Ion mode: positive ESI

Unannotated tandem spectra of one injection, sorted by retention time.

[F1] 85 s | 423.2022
mz,intensity
123.0450,7
139.0429,4
147.0425,3
167.0666,3
179.0737,2
191.0266,2
199.0601,2
212.1019,2
213.0296,2
215.0583,2
223.0941,100
224.1021,6
225.0716,13
225.1090,36
226.1104,5
227.0891,5
247.0121,2
247.1277,2
259.0180,4
260.1128,2
265.1065,3
277.1612,2
290.0942,2
291.0901,8
293.0612,2
294.0887,3
317.0659,3
325.0430,2

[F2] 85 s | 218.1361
mz,intensity
83.0490,5
93.0655,4
95.0482,4
97.0681,4
99.0266,7
99.0428,30
113.0386,7
113.9680,8
127.0871,4
135.0318,7
141.0911,4
147.0279,7
147.0820,8
151.0679,6
155.1024,5
156.1129,5
157.0894,6
159.0777,5
163.0747,4
165.0880,7
166.0918,4
167.1246,5
180.0733,4
181.0793,6
183.1018,100
185.1135,6
201.1165,16
218.1376,6

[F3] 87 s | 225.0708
mz,intensity
85.0640,43
87.0502,41
95.0455,50
113.0483,78
116.9365,50
143.1100,94
148.9897,59
149.0960,65
155.0050,56
156.9756,41
170.9979,78
171.0647,61
172.0593,33
174.9900,46
178.9999,31
179.0707,67
185.0803,33
187.0726,31
189.1221,74
189.1379,78
203.0425,48
205.0800,41
207.0532,67
207.0988,39
209.1153,39
209.1611,100
223.0920,81
223.1358,37

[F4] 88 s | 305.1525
mz,intensity
85.0613,7
107.0670,7
137.0604,100
138.0623,19
164.0461,8
165.9924,6
168.0739,9
171.1175,7
181.0671,7
185.0370,6
192.0318,8
195.0216,6
196.0931,9
208.0498,6
220.0841,8
223.0933,13
223.1284,8
225.0765,8
227.0860,9
271.1319,6
285.2779,6
286.1036,6
287.1265,5
295.0652,7
302.1094,7
303.1115,10
303.1511,6

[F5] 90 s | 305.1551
mz,intensity
122.0379,3
125.0928,2
137.0582,24
138.0664,3
143.1045,1
151.0771,2
154.9734,2
160.0520,1
176.8795,1
181.0692,1
189.0459,2
202.1302,1
207.0329,3
213.0949,1
213.7891,1
229.0546,1
229.0796,1
232.0868,2
235.0580,2
239.0552,1
249.1507,2
251.1262,1
256.1198,2
259.0735,2
271.0533,3
273.1112,3
291.0879,1
305.1571,100

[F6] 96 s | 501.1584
mz,intensity
139.0370,7
145.9836,7
153.0534,8
195.0281,6
195.0973,6
207.0737,13
251.0930,6
255.0809,6
267.1224,9
269.1382,6
297.0364,6
298.0282,7
298.1277,6
299.1465,11
313.1014,7
329.1064,8
332.0878,10
352.0377,10
353.1081,6
356.0913,6
359.0222,6
369.1055,9
379.1209,8
397.1603,6
416.1131,7
462.1657,6
498.7317,7
501.1612,100

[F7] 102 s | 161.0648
mz,intensity
82.0767,6
98.9981,5
100.9896,6
111.0286,10
115.0743,11
116.0465,7
116.9362,7
123.0369,6
125.0569,8
131.9698,5
137.0293,8
139.0571,12
141.9603,15
146.0416,13
148.0610,8
152.0450,8
161.0631,100

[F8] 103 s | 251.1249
mz,intensity
89.0591,2
115.0732,2
122.0592,2
139.0489,2
153.0195,2
159.0459,3
187.0781,2
191.1113,1
192.0667,3
197.1136,3
201.0726,2
205.0623,3
207.0771,2
211.0609,2
215.1110,2
215.1320,2
225.0887,2
230.0797,1
231.1127,2
233.1323,2
237.0634,3
243.1241,1
249.1464,2
251.1263,100

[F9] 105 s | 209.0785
mz,intensity
84.9558,4
93.0648,5
95.0479,4
97.9923,5
107.0829,5
123.0803,4
133.0988,7
145.0959,4
149.0641,6
153.0851,7
155.1071,6
157.0115,4
167.0359,5
169.1246,4
173.0984,4
175.0665,5
175.0938,4
187.0072,6
187.0676,7
190.0916,4
190.1220,5
191.0296,5
192.1103,6
193.0899,6
199.0341,5
209.0797,100

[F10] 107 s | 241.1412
mz,intensity
99.0807,6
105.0700,9
123.0808,8
143.1056,7
151.0743,8
158.9979,7
163.0423,9
173.0490,9
173.1910,13
177.0899,5
180.9827,6
181.0180,8
185.0841,9
192.0724,7
196.9926,5
197.0372,17
198.9886,6
201.0036,6
205.0751,8
207.1401,5
210.0330,11
211.0555,8
215.0627,6
219.0384,8
223.1380,8
225.1405,7
241.1410,100

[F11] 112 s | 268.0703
mz,intensity
81.0694,63
86.0589,49
103.0362,63
104.8491,63
105.0412,54
137.0160,58
145.0587,72
147.1051,44
148.0832,56
150.0556,81
151.1012,44
151.1244,65
154.0596,51
165.0871,67
168.0379,47
175.1128,47
176.9825,51
177.1106,70
182.0571,49
184.0705,63
185.0720,49
193.0545,100
208.0335,84
225.1259,47
249.0766,98
249.1196,88
251.1187,51
259.0538,47

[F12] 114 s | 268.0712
mz,intensity
93.0670,72
99.0406,57
107.0598,70
111.0392,61
114.0546,67
120.0759,48
127.0415,100
132.9610,50
139.1153,57
145.0989,78
153.0262,65
153.0529,43
155.0649,63
158.0230,70
173.0926,70
181.0487,46
187.1261,85
191.1654,50
198.0979,61
200.0435,57
204.0709,57
206.1297,48
209.0766,76
215.1082,50
225.1103,67
249.0725,83
251.0867,59
259.0660,63

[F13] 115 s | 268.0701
mz,intensity
86.0676,42
99.0440,100
115.0472,50
129.0611,42
131.9720,46
137.1045,81
153.0899,46
157.9776,50
165.0960,65
166.0476,46
167.0427,52
172.0544,48
173.1065,40
181.0517,54
199.0676,58
205.1239,42
209.0563,42
209.0833,94
209.1100,75
210.1477,50
223.0549,58
225.0419,73
225.0702,96
233.1578,87
251.1122,40
251.1628,46
252.0973,40
260.0010,48

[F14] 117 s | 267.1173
mz,intensity
101.0570,53
109.0642,63
118.0330,45
125.0522,55
137.0626,59
139.0799,43
140.0356,55
141.0544,39
145.0607,43
152.0788,43
155.0707,51
163.0737,47
163.1199,53
163.1475,43
169.0851,41
170.0743,45
179.0731,43
185.0889,100
194.1051,49
207.0614,47
207.0954,63
210.0725,51
233.1207,47
243.0517,71
249.0798,39
251.1220,43
251.1648,39
253.0716,49

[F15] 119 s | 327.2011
mz,intensity
89.0570,100
90.0587,10
107.0514,11
109.0116,9
121.0679,7
127.0424,7
133.0828,75
137.0572,8
152.0852,7
153.0548,7
161.0153,7
163.0601,9
165.0619,9
170.9961,10
177.1109,47
181.0786,7
195.1187,15
215.1080,10
226.9891,7
253.0870,9
268.0706,18
269.0662,11
280.1289,9
283.0507,13
289.0972,7
309.1311,8
325.1292,13
325.1669,35

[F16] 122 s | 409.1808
mz,intensity
104.1047,5
111.0427,5
141.0878,5
145.1016,5
163.1069,5
174.0718,5
178.0812,6
187.1039,5
200.0401,6
205.0885,7
209.0822,8
223.0956,7
225.0420,11
241.1236,10
248.0610,5
275.1144,5
277.0929,6
278.1600,10
278.1860,5
291.1891,5
292.0907,6
332.0250,7
335.1498,5
343.6612,5
357.0987,7
365.1537,5
374.1512,5
409.1863,100

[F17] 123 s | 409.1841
mz,intensity
85.0290,5
138.0546,4
141.0213,4
179.0219,4
183.0696,5
199.0699,5
201.0525,5
208.0845,5
209.0780,18
211.0958,6
218.1282,5
221.0823,9
223.0892,12
229.0733,5
233.0604,5
241.1314,5
249.0774,5
277.1108,5
278.1593,5
308.0471,5
321.1191,7
325.1348,4
343.1060,4
345.0843,7
365.1498,7
391.1900,6
407.2001,7
409.1845,100

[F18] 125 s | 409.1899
mz,intensity
98.0668,3
117.9969,4
121.0637,3
135.0396,3
145.0957,3
182.0535,4
183.0997,5
184.0909,3
195.0815,5
209.0842,7
213.0646,4
221.0832,4
223.1020,4
224.0993,3
225.1054,5
226.9743,3
241.1428,4
267.0922,3
277.1277,3
278.1602,3
288.0735,3
361.1105,4
363.1369,4
365.1512,3
390.1805,3
391.1911,23
407.1793,5
409.1898,100

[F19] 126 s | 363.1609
mz,intensity
97.0777,7
114.0689,7
119.0507,8
123.0775,7
124.0756,6
155.0683,9
165.0913,8
172.9827,8
177.0507,6
205.0253,7
233.0113,7
234.0869,10
247.0993,9
251.0959,9
255.1460,7
262.0775,7
277.0251,7
287.0461,7
299.1513,7
303.1480,7
305.1542,12
315.0843,10
317.1901,10
320.2000,7
342.1550,9
361.1879,8
361.2397,7
363.1631,100

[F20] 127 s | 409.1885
mz,intensity
87.0292,4
195.1356,3
196.0801,3
201.1237,3
203.0431,4
209.0812,7
210.0833,4
222.0808,4
223.0923,13
225.0471,7
225.1126,6
238.0934,3
239.1179,4
241.1556,5
242.0791,4
263.1092,3
278.1562,6
281.1400,3
283.0793,3
308.1440,3
341.1399,5
347.1816,4
366.1458,3
389.1731,3
391.1898,16
392.2007,8
407.1963,12
409.1876,100

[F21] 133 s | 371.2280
mz,intensity
89.0583,59
91.0748,6
133.0853,96
134.0873,5
155.1125,4
166.0889,5
175.0189,4
177.1123,42
178.1159,8
221.1343,15
225.1106,4
225.1635,4
235.1064,4
239.1522,12
248.0934,4
256.1287,4
283.1754,8
302.0982,4
317.1469,5
327.1746,6
327.2050,7
328.2124,5
345.1234,4
349.0058,4
351.1612,4
353.1661,4
369.1913,22
371.2298,100

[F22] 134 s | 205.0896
mz,intensity
89.0619,4
107.0472,7
109.0987,4
123.0790,6
131.1077,8
132.0494,7
136.0534,4
139.0517,5
141.0901,4
143.0829,4
145.0204,4
149.0969,8
159.1347,3
161.0649,9
162.0791,7
163.0265,12
169.1237,8
173.0692,4
174.0693,5
183.0771,8
186.0278,4
187.0940,3
187.1116,4
205.0905,100

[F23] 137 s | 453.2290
mz,intensity
137.0083,5
152.0469,12
167.0462,9
178.0618,5
181.0479,8
197.0490,6
204.1077,7
206.0889,6
214.1372,7
225.1098,11
227.0560,6
227.0999,6
249.0974,5
255.1456,6
281.1065,8
283.1539,6
284.1154,9
309.1088,8
313.0729,8
316.1068,7
323.0968,6
331.1363,6
335.1838,7
337.6564,6
407.1736,8
435.2213,28
451.2207,12
453.2279,100

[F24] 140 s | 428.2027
mz,intensity
86.0961,3
121.0993,3
125.0005,8
125.1040,3
143.0889,3
149.0991,3
153.0870,3
166.0651,4
167.1001,3
173.0796,3
181.0488,5
184.0740,100
185.0758,9
190.1118,3
208.1431,4
225.1122,5
227.0929,4
245.1395,3
247.1336,5
265.1404,9
266.1475,12
271.1049,3
394.1887,3
408.2138,3
410.1886,3
411.1920,3
425.2537,3
428.2072,65

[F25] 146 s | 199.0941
mz,intensity
84.9586,4
85.0650,4
98.0291,5
109.0998,5
111.0765,7
123.0759,4
125.0201,5
130.9681,4
139.0708,7
141.0887,4
142.0442,3
153.0946,4
153.1263,4
155.0686,5
158.0047,4
165.0954,5
179.0660,8
181.0795,9
183.1070,5
183.1390,4
187.0835,6
199.0954,100

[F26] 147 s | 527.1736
mz,intensity
137.0616,6
147.0452,6
151.0377,7
156.0117,20
209.1530,7
232.2782,8
241.1027,11
264.0758,7
265.1350,10
267.1313,8
267.1582,42
271.1117,9
281.1340,19
282.1415,7
283.1523,34
284.1611,10
285.0222,100
286.0275,9
287.0174,26
291.0975,8
297.1707,7
317.0807,14
325.1171,6
341.1601,9
365.1451,7
439.1683,7
525.2548,10
527.1766,85

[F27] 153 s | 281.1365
mz,intensity
109.0637,5
113.0221,4
122.0841,4
123.0463,4
123.0782,4
124.0873,9
125.0622,4
133.0581,4
139.0283,5
142.0768,4
163.1493,4
167.0721,6
177.0921,4
179.0894,4
182.0966,4
184.0789,5
199.0267,4
199.0763,4
204.0979,4
207.0963,5
209.0807,4
219.1365,5
224.1433,5
251.1224,8
263.1244,4
279.1208,7
279.1602,5
281.1354,100

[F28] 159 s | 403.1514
mz,intensity
97.0635,7
113.0690,100
114.0744,11
131.0847,5
142.0768,5
144.0912,4
153.0529,5
167.0685,10
173.0351,5
183.1396,5
185.1139,8
193.1282,5
219.1064,5
225.1444,6
233.0091,5
246.0433,6
252.9949,5
285.1598,5
292.1275,5
292.1489,5
326.1039,6
333.6900,6
341.2098,5
351.2074,5
362.9996,7
385.2013,5
387.1096,5
401.2109,13

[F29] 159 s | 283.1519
mz,intensity
85.0281,6
97.0657,4
99.0405,5
121.0260,11
121.1021,5
123.0410,82
124.0424,8
133.0679,4
135.0838,4
137.0972,5
155.0732,4
156.0115,7
167.0630,13
173.1370,5
179.0664,7
181.0834,4
201.1276,4
205.1238,6
207.1010,6
211.1104,4
223.1305,5
225.1129,18
243.1231,4
265.1007,5
265.1454,20
267.1635,5
281.1342,19
283.1530,100

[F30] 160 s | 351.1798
mz,intensity
95.0884,3
100.0353,4
111.0418,3
151.0384,13
162.0748,6
179.0733,4
183.0823,3
206.0566,4
212.0527,4
216.1212,4
218.0443,4
227.1792,3
231.0528,4
233.1123,4
252.0626,4
258.0846,6
264.1083,4
265.1463,4
270.1001,4
293.1370,6
296.1575,4
297.2040,3
304.1303,3
331.1186,4
335.1410,4
349.1270,7
349.1590,3
351.1765,100

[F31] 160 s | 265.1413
mz,intensity
86.0947,2
99.0401,3
107.0854,3
119.0529,3
121.0991,4
133.0460,3
137.0963,3
139.0311,3
141.0366,3
150.0711,4
151.1222,4
155.1043,3
158.0779,3
159.1151,3
184.8808,3
189.1304,3
191.1257,3
203.0667,3
205.1177,3
210.9832,3
229.1235,5
229.9979,3
234.1011,3
245.0550,3
247.0723,3
249.1421,5
255.1181,3
265.1418,100

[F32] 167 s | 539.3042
mz,intensity
123.0472,1
137.0596,3
140.0554,1
149.0540,1
181.0513,7
182.0535,1
189.0891,1
197.0817,2
197.1255,1
199.0606,2
266.1259,1
267.1571,16
268.1566,1
268.1820,1
276.1288,1
291.1222,1
293.1318,3
295.1465,2
297.1533,1
325.0912,1
334.1313,1
343.1049,1
375.1460,1
442.2021,1
537.2048,1
537.2491,1
537.2917,1
539.3038,100

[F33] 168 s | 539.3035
mz,intensity
107.0870,2
117.0697,2
133.0647,2
137.0582,14
138.0572,2
151.0381,2
181.0528,5
184.0761,2
192.0750,2
235.0991,2
245.0663,2
255.0323,1
259.1015,2
265.1316,2
267.1564,10
268.1588,3
279.1165,2
285.1336,2
293.1349,4
295.1279,3
295.1499,4
327.1589,6
328.1622,2
345.1732,5
369.1009,2
537.1880,6
537.2902,4
539.3038,100

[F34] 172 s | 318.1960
mz,intensity
80.0536,17
81.0671,11
89.0569,100
99.0413,9
101.0591,9
102.0665,31
123.0409,10
124.0803,31
133.0845,64
134.0885,10
142.0963,10
149.0604,9
155.0995,37
163.1096,9
165.0547,17
167.0340,61
177.1118,25
183.0903,8
197.0493,15
221.1413,9
257.0851,8
281.1371,11
283.1548,31
284.1565,9
299.1579,9
306.0820,8
316.2108,9
318.1971,16

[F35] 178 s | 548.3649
mz,intensity
81.0681,14
89.0575,59
124.0392,31
133.0865,62
163.0325,24
181.0497,32
221.1340,14
235.1612,22
251.1214,14
256.1683,13
265.1460,25
266.1573,13
268.0806,39
307.1503,93
309.1291,14
309.1631,30
321.1571,13
323.2159,21
325.0988,13
325.1554,13
345.1945,13
361.1582,15
381.2439,14
531.2864,14
531.3425,28
532.3376,25
533.3470,22
548.3677,100

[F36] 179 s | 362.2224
mz,intensity
80.0521,15
87.0395,4
89.0575,100
90.0610,4
102.0665,25
111.0724,6
117.0903,3
124.0798,17
131.0665,3
133.0852,80
134.0886,9
143.0701,2
143.1063,4
146.0925,13
147.0799,2
153.0918,4
155.0985,38
177.1129,42
178.1104,3
181.0825,3
187.1123,3
199.1225,6
207.1380,3
221.1396,10
222.1434,3
243.1496,4
291.2015,2
345.2020,3

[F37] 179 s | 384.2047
mz,intensity
89.0585,8
99.0399,2
111.0788,4
151.1124,3
165.0919,4
166.0907,6
173.0979,4
185.0554,4
189.1425,3
201.0957,2
205.1292,3
207.0531,3
210.1177,4
211.0949,3
237.1163,3
249.1082,3
254.1492,3
267.1593,4
277.0961,3
281.1129,3
294.0761,3
323.1300,4
333.2202,4
365.1919,4
381.6963,4
382.1904,9
382.2351,6
384.2038,100

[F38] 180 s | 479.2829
mz,intensity
102.0695,2
107.0479,14
129.0542,4
137.0619,6
147.0462,3
149.0583,4
151.0737,5
157.0646,4
161.0563,4
175.1228,2
187.1119,4
189.0891,2
211.0871,2
240.0967,2
280.1624,2
281.1552,9
282.1582,2
288.1306,3
305.1484,2
331.1011,2
339.1452,2
357.1238,2
385.1683,3
400.1018,2
461.1812,2
476.3181,2
477.2703,2
479.2823,100

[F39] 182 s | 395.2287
mz,intensity
80.0536,8
89.0583,100
90.0617,6
124.0782,11
133.0850,63
144.0770,40
155.0971,8
166.0904,38
175.0924,8
177.1136,53
188.0996,22
199.1279,13
210.1171,29
217.1299,8
221.1389,18
232.1387,5
251.1288,7
261.1200,6
262.1562,10
265.1660,9
280.1668,5
287.1742,5
307.1528,8
333.1410,5
378.2295,6
384.2326,6
391.1910,6
393.1914,14

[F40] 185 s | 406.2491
mz,intensity
80.0538,6
87.0426,5
89.0582,100
102.0664,37
111.0724,3
124.0808,28
131.0674,5
133.0848,99
134.0857,3
135.0899,4
146.0925,20
155.0994,46
164.1028,7
168.1071,9
175.0970,4
177.1127,65
178.1170,4
190.1177,5
199.1258,28
221.1388,22
244.1608,3
265.1801,3
309.1862,3
369.1479,3
389.1882,3
390.1805,3
404.1326,4
406.2443,8

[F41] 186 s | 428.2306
mz,intensity
89.0577,7
123.0791,1
133.0853,6
144.0790,3
155.0660,1
166.0878,3
177.1127,4
188.1047,7
196.0870,2
203.1368,1
207.1013,1
210.1141,5
217.1019,1
222.1425,1
232.0685,1
232.1289,2
254.1367,1
276.1545,3
298.1763,1
383.1821,2
395.2246,1
409.2480,1
417.2386,2
425.2192,7
425.7229,15
426.2428,5
426.7248,1
428.2308,100

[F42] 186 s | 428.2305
mz,intensity
89.0583,5
97.0634,2
99.0451,2
113.0966,2
125.0950,2
127.0727,2
133.0845,8
144.0764,5
166.0939,4
167.1060,3
175.1449,2
185.0784,2
188.1024,8
210.1205,2
223.0699,2
249.1045,2
254.1436,4
262.1034,2
344.1790,2
373.2345,2
391.2070,3
417.2357,7
425.2084,3
425.7215,9
426.2204,5
426.2632,3
426.7181,3
428.2305,100

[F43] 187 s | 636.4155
mz,intensity
87.0419,17
89.0566,33
103.0379,23
133.0843,35
171.0866,16
177.1106,23
181.0481,26
193.0851,15
295.1381,16
297.0768,16
305.1352,23
321.1631,34
323.1585,21
325.2055,31
337.1975,26
351.1583,27
353.1962,16
365.2021,17
367.1978,21
379.1774,17
393.2253,17
394.1690,16
441.1599,16
619.3974,47
620.3912,15
634.1534,18
634.3659,16
636.4109,100

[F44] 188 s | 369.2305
mz,intensity
80.0552,4
89.0595,19
90.0615,7
99.0337,4
102.0665,6
109.0622,4
120.0877,5
124.0814,5
133.0843,23
141.0904,4
155.0967,12
167.0908,4
168.1036,4
177.1125,9
184.1193,5
221.1337,5
222.1430,5
225.1022,4
231.1174,4
243.1563,4
265.1647,4
279.1500,4
307.1992,4
309.1762,7
331.1921,4
333.1754,7
349.2009,15
367.2112,100

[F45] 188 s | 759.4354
mz,intensity
181.0499,4
189.1127,2
237.1257,2
246.1469,2
251.1665,2
265.1209,2
281.1222,2
297.1492,3
326.1599,2
331.1079,2
335.0829,3
337.1985,2
338.1964,2
353.1089,3
359.1888,2
363.1730,2
366.1538,2
393.2254,2
407.1966,2
417.1481,4
423.1976,3
435.1846,2
441.2012,2
455.2270,3
462.1706,2
499.1794,3
540.3067,2
759.4358,100

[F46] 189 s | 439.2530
mz,intensity
80.0513,9
87.0427,15
89.0587,100
90.0609,10
97.0976,6
102.0671,6
124.0810,10
133.0853,90
144.0754,48
146.0951,7
155.1001,14
166.0904,79
177.1104,45
188.1017,51
199.1202,10
202.0987,6
210.1178,34
221.1386,18
232.1278,32
233.1183,6
237.0982,5
254.1494,6
276.1539,6
353.2129,5
421.2097,6
437.2128,34
437.2527,31
439.2541,32

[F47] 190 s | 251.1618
mz,intensity
84.0797,2
123.1179,2
127.0721,2
136.9311,2
139.0366,2
148.0824,2
149.0495,2
152.0720,2
165.0582,2
165.0895,3
175.0480,2
178.0732,2
179.0662,2
181.1211,3
183.0358,2
204.0745,2
207.1625,2
213.0755,2
217.0855,2
219.0892,2
221.1158,2
223.0746,2
225.1505,2
233.1550,4
234.1171,2
234.1553,2
249.1464,2
251.1626,100

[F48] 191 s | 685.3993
mz,intensity
179.0396,1
210.1159,1
212.0702,1
220.1367,1
221.0962,1
253.1045,1
289.0858,1
295.1075,1
339.1690,1
340.1886,1
351.2136,2
352.1798,1
353.1709,1
367.2092,1
368.6524,1
369.2111,1
396.7090,1
405.1895,1
411.1153,1
459.2138,1
474.1998,1
506.1916,1
560.6133,1
647.8215,1
650.3019,1
683.3241,1
683.3879,2
685.3973,100

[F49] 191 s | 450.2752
mz,intensity
80.0525,7
87.0420,13
89.0580,70
90.0574,2
102.0662,17
117.0899,7
124.0797,26
131.0740,4
133.0850,100
134.0912,7
146.0947,14
155.0991,41
164.1068,3
168.1068,8
175.0946,3
175.1157,3
177.1126,67
195.1050,3
199.1246,20
221.1380,26
222.1455,3
243.1525,9
251.1672,4
265.1676,10
309.1866,2
429.2071,3
447.2331,3
447.7351,4

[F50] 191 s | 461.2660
mz,intensity
89.0587,66
131.0706,4
133.0841,100
134.0885,5
144.0435,5
144.0777,52
145.0793,4
146.0918,6
155.0973,11
166.0899,31
177.1108,43
181.0534,7
188.1028,29
199.1279,14
210.1173,31
221.1373,22
222.1431,6
232.1302,14
239.1408,5
243.1507,14
249.1390,5
254.1406,13
265.1675,10
287.6863,4
353.2183,4
403.2575,4
459.2466,6
461.2599,11

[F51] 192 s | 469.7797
mz,intensity
80.0537,10
81.0667,8
89.0585,37
133.0863,53
144.0776,24
151.0373,8
155.0990,12
166.0918,30
177.1112,15
188.1036,32
210.1173,36
221.1365,14
232.1290,52
243.1555,12
254.1432,8
276.1466,12
309.1755,8
347.1515,8
439.2515,9
449.2516,13
450.2753,10
458.7832,14
461.2673,52
461.7650,10
462.2633,13
467.2597,100
468.2295,12
468.2662,13
